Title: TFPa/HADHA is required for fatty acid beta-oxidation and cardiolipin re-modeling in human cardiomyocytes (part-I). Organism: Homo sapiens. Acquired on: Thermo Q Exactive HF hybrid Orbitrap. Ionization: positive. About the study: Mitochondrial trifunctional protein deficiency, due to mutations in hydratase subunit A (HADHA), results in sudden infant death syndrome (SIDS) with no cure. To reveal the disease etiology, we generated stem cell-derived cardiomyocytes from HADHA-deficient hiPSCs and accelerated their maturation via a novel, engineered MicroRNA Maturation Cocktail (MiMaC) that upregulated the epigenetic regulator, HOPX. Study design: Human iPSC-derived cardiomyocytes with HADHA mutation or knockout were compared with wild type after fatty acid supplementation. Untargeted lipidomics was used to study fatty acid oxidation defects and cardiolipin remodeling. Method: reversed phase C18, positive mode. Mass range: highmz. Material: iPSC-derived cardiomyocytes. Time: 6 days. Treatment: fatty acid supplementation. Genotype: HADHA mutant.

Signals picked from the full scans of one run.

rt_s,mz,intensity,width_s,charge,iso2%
600,1760.4903,6.2e4,4,-,-
601,1368.1629,4.1e4,4,1,-
604,1886.5277,4.4e4,3,1,-
605,1834.5146,4.3e4,5,1,-
606,1809.5030,5.4e4,6,-,-
607,1406.0140,1.1e5,9,1,38
607,1428.9999,9.4e4,8,1,-
607,1423.0413,9.3e4,9,1,-
607,1449.9761,7.3e4,9,1,-
608,1471.9588,6.2e4,9,1,-
608,1706.4520,5.1e4,5,1,-
609,1425.0475,3.9e4,9,1,-
609,1708.4591,3.6e4,5,1,19
609,1681.4391,3.6e4,4,1,-
609,1427.9960,1.1e5,8,-,-
612,1523.9897,5.5e4,8,-,-
612,1502.0054,7.2e4,10,1,-
612,1270.1357,5.6e4,4,-,-
613,1268.1293,1.2e5,4,1,-
613,1242.1138,5.3e4,3,1,-
613,1524.9932,4.7e4,8,-,-
613,1458.0436,1.5e5,8,-,-
613,1454.0109,1.1e5,12,1,-
613,1432.0286,9.1e4,8,1,-
613,1449.0560,8.0e4,8,1,35
613,1480.0253,1.2e5,9,1,56
613,1460.0513,6.6e4,7,-,-
614,1758.4809,1.5e5,4,-,-
614,1477.0794,5.5e4,7,-,-
614,1352.3736,1.7e5,4,1,56
614,1759.4846,1.8e5,4,-,-
614,1475.0705,1.5e5,6,1,-
614,1459.0474,1.4e5,6,-,-
614,1350.3740,1.2e5,4,1,-
614,1888.5574,6.1e4,5,1,84
614,1355.3715,5.3e4,4,-,-
614,1434.0358,3.8e4,9,-,-
615,1862.5423,2.8e5,3,1,80
615,1484.0584,6.3e4,6,1,35
615,1501.0850,5.8e4,6,1,32
615,1805.5594,4.7e4,3,1,91
615,1506.0399,4.4e4,8,1,-
615,1831.5720,4.3e4,3,1,80
615,1294.1438,4.5e4,3,-,-
616,1295.1473,4.5e4,3,1,21
616,1682.4471,1.4e5,3,1,-
617,1708.4637,3.8e5,3,1,-
617,1963.5345,6.9e4,4,-,-
617,1965.5331,4.6e4,3,-,-
617,1450.2791,4.5e4,3,1,57
617,1729.5297,3.7e4,4,1,-
618,1320.1588,4.8e4,4,1,56
618,1966.5311,3.3e4,3,1,36
618,1606.4167,2.0e5,3,1,62
618,1627.4783,8.2e4,3,1,63
618,1476.2952,8.1e4,3,1,58
618,1964.5340,6.4e4,3,-,-
618,1217.9885,6.1e4,4,1,43
618,1502.3105,6.2e4,3,-,-
618,1504.3175,3.5e4,4,-,-
619,1503.3140,6.9e4,3,-,-
619,1653.4933,1.4e5,4,1,68
619,1756.5468,4.0e4,6,-,-
619,1245.0063,8.4e4,4,1,17
620,1743.4114,3.4e4,4,1,73
620,1787.5119,4.0e5,7,-,-
620,1679.5081,2.6e5,4,-,-
620,1681.5151,2.0e5,4,1,13
620,1244.0030,1.0e5,5,-,-
620,1608.3689,4.4e4,3,1,66
620,1700.4381,4.0e4,4,1,78
621,1680.5118,3.3e5,4,-,-
621,1728.4562,4.8e4,3,-,-
621,1768.4262,4.8e4,4,1,-
621,1782.5620,3.6e4,6,-,-
621,1770.4362,5.7e4,4,1,36
621,1726.4500,5.1e4,5,1,-
621,1469.0198,4.4e4,13,-,-
621,1635.3881,3.8e4,3,1,-
621,1472.0459,3.5e4,13,-,-
622,1705.5237,4.0e5,4,1,79
622,1733.5457,3.4e5,4,-,-
622,1794.4474,6.4e4,4,1,-
622,1752.4655,5.6e4,4,1,-
622,1855.4102,4.7e4,4,1,-
622,1852.4082,3.8e4,4,1,-
622,1808.5777,3.4e4,5,-,-
623,1775.5121,3.6e4,6,-,-
623,1734.5571,1.4e5,3,1,-
623,1854.4108,5.9e4,4,-,-
623,1879.4294,5.9e4,4,-,-
623,1797.4553,5.1e4,4,1,34
623,1741.5095,8.7e4,4,1,-
623,1820.4669,6.0e4,4,1,-
624,1757.5552,3.7e5,4,1,79
624,1880.4297,5.8e4,4,1,62
624,1754.4755,4.9e4,4,1,-
624,1846.4870,4.3e4,3,1,-
624,1783.5707,1.8e5,4,1,79
624,1270.0186,8.1e4,6,1,40
624,1778.4820,5.6e4,4,1,86
624,1878.4274,4.4e4,4,-,-
624,1813.5286,3.1e5,6,-,-
624,1839.5450,3.0e5,4,-,-
624,1805.4974,3.7e4,5,1,-
624,1762.7252,3.4e4,2,-,-
624,1774.5098,3.4e4,6,-,-
625,1838.5416,2.3e5,4,-,-
625,1864.5578,1.5e5,4,1,-
625,1793.5440,4.0e4,5,-,-
625,1296.0357,6.8e4,7,1,43
625,1890.5764,6.4e4,6,1,-
631,1426.3928,1.4e5,4,1,60
631,1424.3923,8.3e4,4,-,-
632,1425.3935,1.1e5,4,-,-
632,1750.5131,7.0e4,6,1,74
632,1776.5290,7.4e4,6,1,79
632,1724.4979,4.7e4,7,1,-
633,1803.5477,5.3e4,6,-,-
634,1736.4953,8.7e4,4,-,-
634,1738.5033,7.1e4,5,-,-
634,1802.5440,4.6e4,6,-,-
634,1861.6195,3.5e4,9,1,-
635,1866.5736,3.7e5,9,1,89
635,1762.5111,3.5e5,4,1,84
635,1737.4986,1.1e5,4,-,-
635,1784.5760,1.0e5,3,1,31
635,1809.5884,1.0e5,4,1,-
635,1835.6046,7.2e4,5,1,87
635,1757.5584,4.0e4,3,1,83
635,1812.6043,3.7e4,3,1,-
635,1811.5945,8.2e4,4,-,-
635,1783.5735,7.6e4,4,-,-
638,1322.0540,4.9e4,13,-,-
639,1892.5894,1.4e5,9,1,93
639,1919.6092,5.6e4,5,1,34
639,1323.0556,4.6e4,12,-,-
639,1918.6055,4.3e4,5,-,-
639,1828.5596,3.4e4,3,-,-
640,1829.5622,4.8e4,3,1,-
640,1772.5310,3.3e4,2,-,-
640,1246.0174,7.7e4,2,1,41
640,1746.5204,4.7e4,2,1,77
640,1220.0030,3.4e4,2,1,47
641,1759.5701,2.6e5,2,1,-
641,1636.4614,2.5e5,3,1,63
641,1733.5513,1.1e5,2,1,-
641,1778.5349,8.9e4,3,1,89
641,1752.5198,7.9e4,3,1,78
641,1480.3262,7.6e4,4,1,52
641,1720.5173,7.2e4,5,1,68
641,1273.0349,5.6e4,3,1,-
641,1820.5691,5.6e4,3,1,-
641,1454.0044,4.6e4,3,-,-
641,1848.4948,4.4e4,2,1,-
641,1726.5049,3.7e4,3,1,82
642,1785.5865,3.0e5,3,1,-
642,1631.5078,1.2e5,4,1,63
642,1811.6044,1.1e5,4,1,-
642,1704.4653,9.2e4,4,1,75
642,1858.4416,9.1e4,6,-,-
642,1689.6963,8.5e4,2,-,-
642,1805.5497,7.2e4,4,-,-
642,1325.1915,6.3e4,6,1,-
642,1689.6219,6.2e4,2,-,-
642,1830.4149,5.5e4,3,1,-
642,1694.4939,5.4e4,3,1,66
642,1915.4018,3.7e4,3,1,-
642,1472.0436,3.6e4,4,1,-
642,1822.4660,3.6e4,3,1,-
642,1918.3955,3.4e4,5,-,-
642,1746.4279,1.0e5,2,1,95
642,1772.4517,2.1e5,4,-,-
642,1716.6404,5.8e4,2,-,-
642,1451.9900,4.3e4,4,1,-
642,1875.5208,4.0e4,3,-,-
642,1690.7550,3.6e4,2,-,-
643,1774.4608,2.3e5,4,-,-
643,1693.5103,1.5e5,4,-,-
643,1730.4839,1.3e5,4,-,-
643,1777.4783,5.1e4,3,-,-
643,1750.4488,4.7e4,3,-,-
643,1806.5506,4.3e4,3,-,-
643,1661.5342,8.5e4,5,-,-
644,1798.4765,2.9e5,4,1,-
644,1782.5073,1.7e5,6,1,92
644,1944.4177,5.0e4,3,-,-
644,1455.0090,4.9e4,4,-,-
644,1467.0031,3.9e4,2,-,-
644,1843.5701,3.3e5,13,-,-
644,1319.2333,3.2e5,3,-,-
644,1824.4982,2.9e5,4,1,-
644,1773.4648,2.7e5,4,-,-
644,1869.5929,2.3e5,5,-,-
644,1827.5022,2.1e5,4,-,-
644,1532.3561,1.7e5,5,-,-
644,1775.4671,1.7e5,3,1,-
644,1731.4870,1.6e5,4,1,-
644,1756.4974,1.6e5,5,1,86
644,1506.3401,1.4e5,5,1,72
